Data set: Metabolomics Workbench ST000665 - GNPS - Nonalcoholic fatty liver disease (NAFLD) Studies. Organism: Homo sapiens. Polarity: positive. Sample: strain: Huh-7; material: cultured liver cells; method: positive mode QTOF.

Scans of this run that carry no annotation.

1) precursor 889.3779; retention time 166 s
# peak_mz|Abundance
253.0889|100
195.0359|31
889.3815|28
695.3637|18
853.5361|18
184.0715|10
871.5400|7
559.2615|6
59.0634|5
871.5698|5
695.3282|5
719.2660|4
710.9177|4
581.2299|4
252.3007|4
733.5130|3
826.4915|1
199.1740|1

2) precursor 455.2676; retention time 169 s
# peak_mz|Abundance
321.2115|100
455.2693|54
395.2485|15
339.2204|13
335.2289|5
397.3307|2
365.2493|2
319.1837|1
377.2292|1

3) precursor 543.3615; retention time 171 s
# peak_mz|Abundance
235.0798|100
543.3694|99
195.0354|66
485.2949|57
379.2792|25
177.0222|5
134.9760|4
353.2440|3
186.9783|3

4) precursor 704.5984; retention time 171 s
# peak_mz|Abundance
331.2855|100
357.3005|83
313.2741|62
348.3108|53
339.2896|36
374.3287|32
265.2532|22
239.2381|13
347.2278|7
348.2291|7
247.2417|7
283.2650|4
321.2125|3
322.2151|3
704.6000|3
184.0734|2
396.2552|2
257.2433|2

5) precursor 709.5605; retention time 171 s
# peak_mz|Abundance
353.2653|100
379.2823|86
709.5541|16

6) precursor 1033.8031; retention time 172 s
# peak_mz|Abundance
677.4905|100
703.5174|48
347.2241|9
725.5021|8
321.2097|4
395.2412|3
725.5297|2
651.4719|1
651.4932|1
633.4851|1
339.2225|1

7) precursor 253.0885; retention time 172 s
# peak_mz|Abundance
195.0367|100
116.9680|70
59.0625|44
253.0914|10
134.9784|5
114.9529|3
88.9373|3
152.9888|2
196.0591|1

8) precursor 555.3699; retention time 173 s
# peak_mz|Abundance
555.3726|100
122.0713|29
434.3083|24
372.1043|13
497.2834|10
356.0732|7
355.0644|6
376.7794|5
371.1039|5
267.0018|4
281.0603|3
224.0624|3
495.2545|3
441.2216|3
223.0632|2
553.8682|2
126.0393|2
207.0320|1

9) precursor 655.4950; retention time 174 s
# peak_mz|Abundance
638.3109|100
347.2260|59
655.4980|44
582.2518|38
581.2505|9
365.2336|8
282.2819|5
525.1801|5
638.2687|5
347.2495|5
526.1844|4
338.0292|4
239.0016|4
535.2508|3
638.6409|3
526.1666|3
393.0889|2
581.2258|2

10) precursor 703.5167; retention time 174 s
# peak_mz|Abundance
703.5180|100
347.2274|30
321.2106|14
184.0715|6
643.5052|5
395.2487|4
365.2365|3
339.2199|2
504.3224|1
643.3987|1
185.0773|1
509.2981|1

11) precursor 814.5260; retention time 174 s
# peak_mz|Abundance
814.5275|100
458.2412|40
796.5170|19
321.2097|10
655.4937|9
395.2507|6
673.4989|5
778.5043|4
637.4807|4
339.2912|3
184.0723|3
754.5337|2
379.2820|2
339.2187|1
754.5678|1
660.4979|1
778.5640|1
760.5161|1

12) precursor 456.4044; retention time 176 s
# peak_mz|Abundance
322.2147|100
100.1122|55
336.2286|37
396.2527|34
321.2118|26
456.4048|16
340.2260|14
335.2264|8
354.2404|7
339.2209|5
397.2389|5
83.0865|4
355.2199|3
395.2576|3
421.2621|2
378.2249|2
395.2412|2
344.9397|2

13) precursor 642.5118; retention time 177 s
# peak_mz|Abundance
642.5166|100
625.4800|13
625.5071|9
133.0827|4
299.2934|4
505.3291|3
221.1338|3
177.1139|3
89.0609|2
415.2548|2
373.1805|2
265.2507|2
582.3271|2
285.0747|1
251.9744|1
343.3281|1
339.2781|1
286.2734|1

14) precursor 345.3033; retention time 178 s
# peak_mz|Abundance
327.2859|100
328.0799|63
328.2039|27
262.9775|17
104.9910|16
328.1104|14
253.2503|13
153.0683|9
59.0621|9
109.1003|7
95.0918|6
81.0716|5
235.2468|5
181.0111|4
95.0848|4
165.1638|4
327.3183|3
168.1088|3

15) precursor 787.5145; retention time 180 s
# peak_mz|Abundance
787.5121|100
321.2111|19
751.5354|15
395.2466|14
659.4932|11
431.2208|11
184.0747|7
769.5003|6
714.4714|5
628.4637|5
339.2197|4
769.4681|3
413.2539|3
677.4859|3
653.4714|3
610.4471|2
677.5349|2
610.4987|2

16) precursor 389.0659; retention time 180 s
# peak_mz|Abundance
195.0364|100
116.9681|30
371.0555|20
389.0636|6
134.9789|4
329.0098|2
152.9882|2

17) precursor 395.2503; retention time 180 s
# peak_mz|Abundance
335.2269|100
395.2554|74
201.0438|44
321.2130|34
353.2360|13
140.9852|7
339.2265|3
195.0383|3
116.9687|3
336.2277|3
158.9948|2
98.9793|2
371.2537|2
336.1895|2
321.2745|2
98.9364|2
100.1152|2
334.1727|1

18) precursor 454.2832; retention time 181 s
# peak_mz|Abundance
335.2222|100
149.0248|28
394.2557|26
395.2670|12
394.2862|12
321.2180|11
395.2373|10
353.2375|10
335.2588|8
260.0811|7
419.2350|6
353.2018|6
85.0646|6
336.2231|6
413.2781|4
241.1512|3
100.1071|3
141.0876|2

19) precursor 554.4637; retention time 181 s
# peak_mz|Abundance
371.1021|100
355.0706|80
554.4636|46
281.0520|31
223.0621|29
267.0015|23
537.4379|17
207.0320|11
297.0835|8
537.1503|6
376.2729|5
519.1436|4
445.1183|3
225.0427|3
299.0620|3
73.0477|3
341.0150|2
195.0368|2

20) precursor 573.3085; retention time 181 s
# peak_mz|Abundance
217.0179|100
573.3092|26
379.2825|19
195.0347|5

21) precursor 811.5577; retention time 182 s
# peak_mz|Abundance
811.5529|100
455.2689|62
321.2097|26
751.5378|21
395.2480|19
659.4972|11
455.3125|5
339.2231|5
670.4750|4
776.4783|3
628.4657|3
793.4704|3
691.5247|3
652.4525|2
677.4860|2
380.2869|2
184.0745|2
794.4929|2

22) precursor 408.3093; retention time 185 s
# peak_mz|Abundance
250.1783|100
408.3104|80
221.1756|67
266.1739|39
406.2957|21
362.3036|21
81.0198|13
149.0218|11
206.1512|11
220.1646|6
94.0266|6
178.1192|6
192.1371|6
164.1056|6
248.1631|5
391.3403|5
150.0890|5
222.1837|4

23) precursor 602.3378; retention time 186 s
# peak_mz|Abundance
408.3080|100
602.3386|58
250.1761|48
221.1745|42
217.0174|42
266.1726|23
184.0726|18
362.3039|16
406.2905|13
206.1551|7
584.4095|7
222.1808|5
248.1639|4
81.0186|3
104.1073|3
498.2153|3
220.1641|3
542.2411|3

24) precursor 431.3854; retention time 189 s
# peak_mz|Abundance
237.0836|100
195.0355|68
431.3864|53
373.2418|31
116.9677|24
312.3002|15
244.1923|11
413.3192|6
228.1934|6
311.2990|4
163.1484|4
175.1454|3
134.9773|3
227.1873|3
152.9865|3
59.0624|3
173.1267|2
371.1666|2

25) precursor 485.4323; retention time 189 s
# peak_mz|Abundance
485.4307|100
100.1132|76
324.2295|27
323.2220|20
342.2440|10
384.2670|9
383.2393|9
425.2613|7
83.0872|6
379.2586|4
307.2394|4
365.2506|3
341.2438|3
450.2648|3
425.3056|3
365.2074|3
321.2150|2
391.1331|2

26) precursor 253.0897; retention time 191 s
# peak_mz|Abundance
195.0359|100
116.9682|80
59.0629|39
253.0884|9
134.9799|5
114.9536|4
88.9371|3
152.9878|2

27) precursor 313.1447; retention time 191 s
# peak_mz|Abundance
149.0230|100
91.0562|78
205.0850|21
296.2185|16
205.0972|8
313.1439|8
295.2236|8
256.1016|7
217.0218|5
119.0924|5
137.0672|4

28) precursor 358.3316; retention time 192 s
# peak_mz|Abundance
358.3311|100
341.0941|49
300.2904|31
282.2783|18
296.3305|15
60.0467|6
102.0903|5
247.0511|3
256.9651|3
254.2835|3
266.2521|3
322.3197|3
229.0300|3
340.3267|3
152.0616|2
196.9199|2
165.0677|2
270.2737|2

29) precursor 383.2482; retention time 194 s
# peak_mz|Abundance
323.2262|100
341.2364|17
383.2519|16
256.2632|6
322.2035|1
88.0760|1
365.2993|1
98.9762|1

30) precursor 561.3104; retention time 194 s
# peak_mz|Abundance
217.0181|100
561.3135|19
367.2806|12
501.2863|2
501.3217|2
216.9466|1
420.3579|1
367.3192|1
276.9845|1

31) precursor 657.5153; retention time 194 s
# peak_mz|Abundance
373.2418|100
372.0517|5
373.2928|3
367.2744|3
466.2797|2
391.2522|2
221.9634|1
391.2303|1
184.0685|1
640.4501|1
149.0918|1

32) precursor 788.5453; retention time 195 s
# peak_mz|Abundance
770.4984|100
184.0731|69
611.4601|39
629.4768|35
752.4854|28
668.5210|22
647.4886|16
728.5442|16
444.2680|15
443.2657|14
406.3019|9
434.2643|8
313.2778|8
311.2556|6
786.0036|6
709.4092|5
709.4344|5
384.2495|5

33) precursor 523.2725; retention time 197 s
# peak_mz|Abundance
238.9995|100
463.3170|43
217.0214|39
523.2783|35
184.0726|29
185.0763|23
329.2410|11
323.2263|11
463.1917|11
427.0127|10
421.1962|10
405.2959|8
462.9912|5
196.0362|5
329.1757|5
426.3582|3
405.2447|3

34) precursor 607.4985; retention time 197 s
# peak_mz|Abundance
323.2263|100
607.4977|87
341.2381|20
322.2001|5
262.9852|4
572.4015|2
547.2162|2
365.1613|2
589.1872|2
217.0222|1
413.2676|1
367.2800|1
309.3456|1
167.0018|1

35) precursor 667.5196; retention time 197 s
# peak_mz|Abundance
667.5124|100
323.2257|67
607.4948|50
309.2120|17
341.2389|14
383.2494|8
327.2199|5
322.2049|3
382.2618|3
401.2599|2
625.5087|2
367.2856|1
649.5147|1
625.5352|1
547.2545|1
544.2377|1
324.2395|1
487.1620|1

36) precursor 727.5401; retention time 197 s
# peak_mz|Abundance
667.5190|100
607.4995|27
323.2269|23
443.2675|21
309.2112|17
383.2459|10
727.5374|9
341.2386|6
327.2229|4
441.9920|2
685.5242|2
625.5032|1
442.9884|1
625.5290|1
668.5223|1

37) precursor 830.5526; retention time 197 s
# peak_mz|Abundance
830.5515|100
184.0730|11
812.5402|11
794.5307|3
476.3153|2
689.4954|2
671.4965|1
827.8945|1
794.4884|1
339.2963|1
504.3500|1
478.3263|1
653.4893|1

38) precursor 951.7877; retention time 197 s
# peak_mz|Abundance
667.5192|100
951.7898|19
607.4998|18
891.7666|9
323.2231|9
309.2111|6
383.2493|4
685.5339|3
852.5448|3
341.2448|3
891.7993|2
933.5413|2
625.4885|2
666.5457|2
934.5648|1
891.8342|1
184.0760|1

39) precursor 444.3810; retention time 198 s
# peak_mz|Abundance
444.3812|100
59.0625|93
324.2298|57
100.1122|15
323.2233|15
342.2397|11
384.2526|11
310.2154|9
427.2733|5
341.2385|5
309.2066|4
384.2892|4
402.2572|4
311.3066|2
426.3475|2
328.2213|2
409.3566|2
83.0865|2

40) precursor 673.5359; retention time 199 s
# peak_mz|Abundance
329.2422|100
673.5326|60
367.2804|25
389.2609|6
613.5028|5
590.1233|4
479.3436|4
328.2139|3
613.4832|2
330.2465|2
315.2296|2
631.5142|2
532.4016|2
195.0359|1
366.1203|1
329.1254|1
613.5284|1

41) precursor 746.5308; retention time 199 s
# peak_mz|Abundance
746.5211|100
184.0735|21
728.5073|21
587.4625|11
401.1937|6
728.5544|5
402.1884|4
605.4771|4
465.3732|2
710.4971|2
693.4758|2
217.0132|1
710.4689|1
605.5309|1

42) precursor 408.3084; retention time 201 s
# peak_mz|Abundance
250.1774|100
221.1748|84
408.3051|77
362.3022|28
266.1729|24
349.2393|22
81.0191|19
206.1531|13
149.0235|10
220.1693|10
164.1031|9
94.0270|8
178.1194|8
150.0879|7
391.2778|6
136.0425|6
192.1380|6
248.1619|5

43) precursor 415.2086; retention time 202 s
# peak_mz|Abundance
355.2596|100
415.2106|96
398.3794|13
198.1829|5
226.2209|4
303.0852|3
217.0210|3
301.1434|3
397.3644|2
199.1898|2
227.2231|2
221.0943|2
119.0854|2
59.0609|2
244.2508|1
155.0696|1
234.9806|1
398.4081|1

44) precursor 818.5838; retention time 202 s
# peak_mz|Abundance
800.5609|100
184.0729|42
782.5358|22
478.3300|20
659.5162|20
758.5023|10
641.5060|10
764.5231|10
615.4965|8
760.5928|7
758.5333|4
677.4658|4
339.2890|4
464.3096|4
815.9421|4
659.4832|4
816.0151|3
782.4611|3

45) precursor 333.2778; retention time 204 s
# peak_mz|Abundance
333.2731|100
275.0096|11
149.0645|6
139.1231|4
217.0208|4
208.0337|3
316.2711|2
116.9725|2
207.0318|2
139.1306|1
315.1966|1
237.0862|1
150.0768|1

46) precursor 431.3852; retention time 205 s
# peak_mz|Abundance
237.0839|100
195.0348|75
431.3850|34
371.2322|16
116.9680|16
349.2427|9
228.1939|4
396.3573|3
389.2442|3
244.1941|3
373.2126|3
282.2740|3
281.3026|3
134.9790|2
244.2499|2
217.0182|2
390.2695|2
149.1326|2

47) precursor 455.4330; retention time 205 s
# peak_mz|Abundance
455.4347|100
59.0625|43
397.3769|10
261.1100|6
321.2097|6
335.2610|6
397.3142|4
414.2641|4
349.2327|3
226.2184|3
397.3282|3
420.3574|2
395.2791|2
354.2343|2
353.2691|2
335.0554|2
184.0669|2
150.0276|1

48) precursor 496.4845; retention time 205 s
# peak_mz|Abundance
397.3805|100
496.4853|56
283.1778|31
226.2160|22
198.1832|20
184.0745|19
225.2313|12
243.2455|10
215.2129|10
479.4065|8
100.1107|8
455.3018|8
271.2702|7
89.0621|7
197.1980|6
254.2487|6
455.3311|4
170.1522|4

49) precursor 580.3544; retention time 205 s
# peak_mz|Abundance
195.0354|100
580.3620|33
116.9673|12
489.2525|8
522.3546|7
184.0712|4
253.1369|3
520.2942|3
152.9895|3
563.3029|3
134.9789|2
177.0409|2
309.1894|2
563.3196|2
520.2459|2
439.3438|1
100.1143|1
105.0698|1

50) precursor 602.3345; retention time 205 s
# peak_mz|Abundance
195.0350|100
602.3278|28
408.2988|22
543.2720|21
217.0164|14
544.2828|12
221.1745|8
116.9667|8
250.1772|5
266.1682|5
477.0107|4
232.9900|4
525.2168|3
461.3636|2
543.3055|2
134.9818|2
362.3033|2
585.4666|2

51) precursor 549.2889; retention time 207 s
# peak_mz|Abundance
549.2894|100
239.0011|100
355.2597|37
217.0190|34
489.2567|18
349.2409|8
195.0344|6
355.2795|6
427.0212|4
547.5367|3
447.2223|3
406.2822|3
489.0171|2
489.1982|2
489.2824|2
355.2892|2
239.0274|1
59.0615|1

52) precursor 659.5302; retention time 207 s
# peak_mz|Abundance
349.2418|100
659.5309|80
367.2514|15
650.9672|3

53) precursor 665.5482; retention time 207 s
# peak_mz|Abundance
355.2581|100
665.5441|16
656.9039|2
349.2552|1
133.0852|1

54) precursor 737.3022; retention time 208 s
# peak_mz|Abundance
427.0132|100
737.2996|92
445.0285|22
324.9115|14
232.9815|5
543.2684|5
250.9871|4
184.0705|3
543.3950|3
342.9149|3
426.7559|2
342.9455|1
554.4490|1

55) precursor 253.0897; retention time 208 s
# peak_mz|Abundance
195.0361|100
116.9683|70
59.0625|47
253.0883|11
134.9793|6
88.9379|3
114.9535|3
152.9875|1
118.9821|1
92.9305|1

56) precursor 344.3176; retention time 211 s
# peak_mz|Abundance
344.3174|100
327.0802|62
284.2969|23
327.2055|7
229.1023|4
215.0256|4
152.0612|4
302.2654|4
251.0465|3
88.0782|3
241.2388|3
134.0809|3
327.2326|2
174.9944|2
133.0870|2
298.3073|2
70.0671|2
89.0582|2

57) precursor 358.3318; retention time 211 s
# peak_mz|Abundance
341.0945|100
358.3336|89
298.3102|16
256.9643|10
229.0428|9
265.0639|6
229.1649|4
87.0440|4
341.3048|4
309.2821|4
88.0795|3
152.0647|3
274.9732|3
308.2926|2
167.0819|2
99.0071|2
251.0449|2
341.2748|2

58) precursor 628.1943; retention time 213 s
# peak_mz|Abundance
355.0728|100
371.1006|97
628.1973|72
445.1204|30
223.0652|29
281.0533|26
341.0159|21
429.0880|20
267.0002|18
207.0336|8
593.1508|8
285.0081|7
297.0920|6
184.0758|6
568.2524|5
415.2548|5
504.3505|5
447.7552|5

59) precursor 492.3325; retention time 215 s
# peak_mz|Abundance
475.2962|100
363.1702|100
100.1141|74
419.2417|71
251.0463|52
432.2508|51
307.1099|47
397.0852|18
372.2914|15
125.0013|11
432.2364|9
475.2059|8
474.3294|8
433.2664|8
181.0300|8
490.7744|6
83.0844|6
237.0937|6

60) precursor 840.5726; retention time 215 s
# peak_mz|Abundance
822.5518|100
804.5450|41
681.5164|30
184.0728|25
780.4980|11
663.4956|11
699.5213|9
657.4898|9
672.4313|8
786.5063|8
781.4910|7
781.4567|7
797.4954|5
339.2909|4
657.5283|4
781.5358|3
782.5406|2
